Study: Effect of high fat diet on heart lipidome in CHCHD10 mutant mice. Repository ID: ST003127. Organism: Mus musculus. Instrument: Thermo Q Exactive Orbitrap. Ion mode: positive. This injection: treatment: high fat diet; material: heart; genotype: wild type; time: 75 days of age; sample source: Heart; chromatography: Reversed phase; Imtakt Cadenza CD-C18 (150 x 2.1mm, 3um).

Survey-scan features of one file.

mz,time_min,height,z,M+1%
864.961,1.99,6.7e5,1,38
605.014,1.99,6.6e5,-,-
545.029,1.99,6.5e5,-,-
264.143,1.99,6.4e5,-,-
525.285,1.99,6.3e5,-,-
703.988,1.99,6.3e5,-,-
739.946,1.99,6.3e5,-,-
295.047,1.99,6.2e5,-,-
426.116,1.99,6.0e5,-,-
474.068,1.99,6.0e5,-,-
258.064,1.99,5.9e5,-,-
707.998,1.99,5.9e5,-,-
638.912,1.99,5.9e5,-,-
273.018,1.99,5.9e5,-,-
924.898,1.99,5.9e5,-,-
522.120,1.99,5.8e5,-,-
746.002,1.99,5.7e5,-,-
708.046,1.99,5.4e5,-,-
426.069,1.99,5.4e5,-,-
855.041,1.99,5.3e5,-,-
795.057,1.99,5.2e5,-,-
829.001,1.99,5.1e5,-,-
567.058,1.99,5.0e5,-,-
438.112,1.99,4.8e5,-,-
791.047,1.99,4.7e5,-,-
551.130,1.99,4.6e5,-,-
503.060,1.99,4.5e5,-,-
560.075,1.99,4.5e5,-,-
902.916,1.99,4.5e5,-,-
562.999,1.99,4.5e5,-,-
688.014,1.99,4.5e5,-,-
322.054,1.99,4.4e5,-,-
583.031,1.99,4.4e5,-,-
332.096,1.99,4.3e5,-,-
1011.957,1.99,4.3e5,-,-
600.956,1.99,4.2e5,-,-
871.015,1.99,4.0e5,-,-
817.086,1.99,3.9e5,-,-
767.983,1.99,3.9e5,-,-
962.854,1.99,3.8e5,-,-
470.014,1.99,3.7e5,-,-
266.074,1.99,3.5e5,-,-
854.995,1.99,3.3e5,-,-
284.098,1.99,3.2e5,-,-
741.944,1.99,3.1e5,-,-
313.051,1.99,3.0e5,-,-
269.087,2.01,4.1e6,1,12
400.157,2.01,3.6e6,1,17
276.180,2.01,2.1e6,1,15
376.050,2.01,1.2e6,-,-
575.124,2.01,1.1e6,-,-
664.036,2.01,6.4e5,-,-
682.087,2.01,5.7e5,-,-
415.156,2.01,5.6e5,-,-
315.142,2.01,4.9e5,-,-
644.130,2.01,4.3e5,-,-
775.072,2.01,4.3e5,-,-
795.103,2.01,4.3e5,-,-
914.064,2.01,4.0e5,-,-
541.261,2.03,5.7e5,1,35
585.287,2.03,4.3e5,1,16
300.277,2.03,3.4e5,2,45
453.209,2.05,1.1e6,1,25
476.306,2.05,1.0e6,1,22
497.235,2.05,8.1e5,1,19
520.332,2.05,8.0e5,1,31
564.358,2.05,5.0e5,-,-
608.384,2.05,3.9e5,-,-
537.167,2.05,3.0e5,-,-
409.183,2.07,1.1e6,1,17
365.157,2.07,1.1e6,1,18
432.281,2.07,1.0e6,1,17
388.253,2.07,9.2e5,1,21
443.082,2.07,5.3e5,-,-
302.196,2.07,5.2e5,1,13
258.170,2.07,5.1e5,-,-
260.185,2.08,7.0e5,1,13
321.130,2.08,6.7e5,1,17
344.227,2.08,6.4e5,1,15
277.104,2.08,4.4e5,-,-
300.201,2.08,3.7e5,-,-
316.211,2.08,3.6e5,-,-
298.096,2.10,7.9e5,1,11
304.211,2.12,6.2e6,1,17
258.073,2.12,4.9e5,1,8
361.139,2.14,3.7e5,-,-
359.103,2.16,2.2e6,1,14
317.093,2.16,1.0e6,1,9
298.201,2.18,9.4e5,1,16
646.400,2.18,3.6e5,1,35
343.129,2.18,3.2e5,-,-
330.227,2.20,5.5e5,1,21
602.374,2.20,5.3e5,1,28
310.201,2.22,1.2e6,1,21
286.201,2.22,9.1e5,1,18
558.348,2.22,5.7e5,1,27
514.322,2.22,4.5e5,1,30
470.295,2.24,3.7e5,1,17
288.216,2.28,3.7e5,1,14
1047.969,2.32,3.6e5,-,-
1047.768,2.34,4.4e5,-,-
1123.404,2.34,3.5e5,1,16
772.468,2.34,3.1e5,1,32
399.144,2.44,6.6e5,-,-
358.258,2.52,2.8e6,1,20
314.232,2.56,1.2e6,1,19
316.248,2.69,5.3e5,1,23
384.274,2.79,3.4e6,1,23
368.279,2.95,4.0e6,1,23
583.254,3.18,5.9e5,1,42
372.318,3.22,6.3e5,-,-
342.263,3.24,1.9e6,1,24
366.263,3.24,5.1e5,-,-
449.347,3.28,5.0e6,1,25
391.284,3.28,3.9e5,-,-
768.536,3.30,1.9e6,1,51
394.268,3.30,1.1e6,1,21
414.214,3.30,8.2e5,-,-
329.004,3.30,6.6e5,-,-
751.509,3.30,6.3e5,1,27
327.007,3.30,6.1e5,-,-
435.332,3.30,5.9e5,-,-
491.394,3.30,4.5e5,-,-
773.491,3.30,3.3e5,-,-
382.294,3.32,8.9e5,-,-
505.410,3.32,3.6e5,-,-
419.301,3.32,3.1e5,-,-
412.305,3.40,7.3e6,1,29
453.166,3.44,2.0e6,1,28
546.280,3.44,5.0e5,1,24
570.316,3.44,4.3e5,1,35
516.331,3.44,4.1e5,1,45
432.237,3.46,5.3e6,1,26
344.279,3.46,3.3e6,1,23
502.315,3.46,7.4e5,1,31
459.248,3.46,5.3e5,1,39
488.299,3.46,4.6e5,-,-
583.254,3.54,1.9e6,1,39
343.295,3.56,6.2e5,1,18
302.214,3.62,5.0e5,1,18
438.321,3.66,3.0e5,-,-
288.253,3.68,1.1e6,1,17
425.148,3.74,8.3e5,1,20
488.313,3.74,3.0e5,1,30
387.192,3.76,2.4e6,1,21
432.250,3.76,1.1e6,1,22
409.174,3.76,3.1e5,1,20
370.295,3.91,3.3e6,1,22
394.295,3.93,9.3e5,1,24
430.273,3.99,4.4e6,1,32
416.337,4.01,3.9e5,1,27
392.254,4.13,6.8e5,1,22
493.374,4.13,5.4e5,1,30
396.310,4.15,2.9e6,1,25
583.254,4.28,7.2e5,1,40
570.282,4.30,1.9e6,1,32
478.321,4.30,1.7e6,1,36
566.324,4.32,5.4e5,1,34
370.295,4.38,4.1e6,1,21
542.323,4.40,4.9e5,1,33
621.302,4.44,4.9e6,1,31
643.284,4.44,2.6e6,1,31
603.292,4.44,1.9e6,1,33
464.336,4.44,9.4e5,1,31
665.266,4.44,6.4e5,1,38
659.255,4.44,5.9e5,1,33
361.273,4.46,6.4e6,1,25
638.329,4.46,9.6e5,1,31
280.263,4.46,5.6e5,1,19
298.273,4.46,4.2e5,1,22
437.373,4.50,5.2e5,1,32
337.273,4.56,9.4e5,1,24
597.303,4.56,4.9e5,1,31
619.285,4.56,3.2e5,1,30
490.352,4.62,4.7e5,1,30
468.308,4.68,1.2e6,1,25
468.368,4.72,8.3e5,1,29
518.324,4.75,4.9e6,1,30
288.253,4.77,2.0e6,1,17
310.235,4.77,7.0e5,1,18
396.310,4.79,4.1e6,1,26
314.305,4.89,3.5e5,1,21
371.326,4.91,2.9e5,-,-
565.269,4.93,9.6e5,1,30
466.352,4.93,7.8e5,-,-
531.269,4.95,4.4e5,-,-
476.277,4.95,4.1e5,-,-
337.273,4.97,1.7e6,1,22
509.286,4.97,6.8e5,1,32
472.341,4.97,4.0e5,-,-
710.277,4.99,7.3e5,-,-
675.299,4.99,6.8e5,-,-
587.312,4.99,4.9e5,-,-
623.317,4.99,4.9e5,-,-
460.362,4.99,4.8e5,-,-
468.307,5.01,6.7e6,1,20
1157.651,5.01,4.0e6,1,81
494.323,5.01,2.9e6,-,-
652.292,5.01,8.2e5,1,41
363.288,5.01,7.2e5,-,-
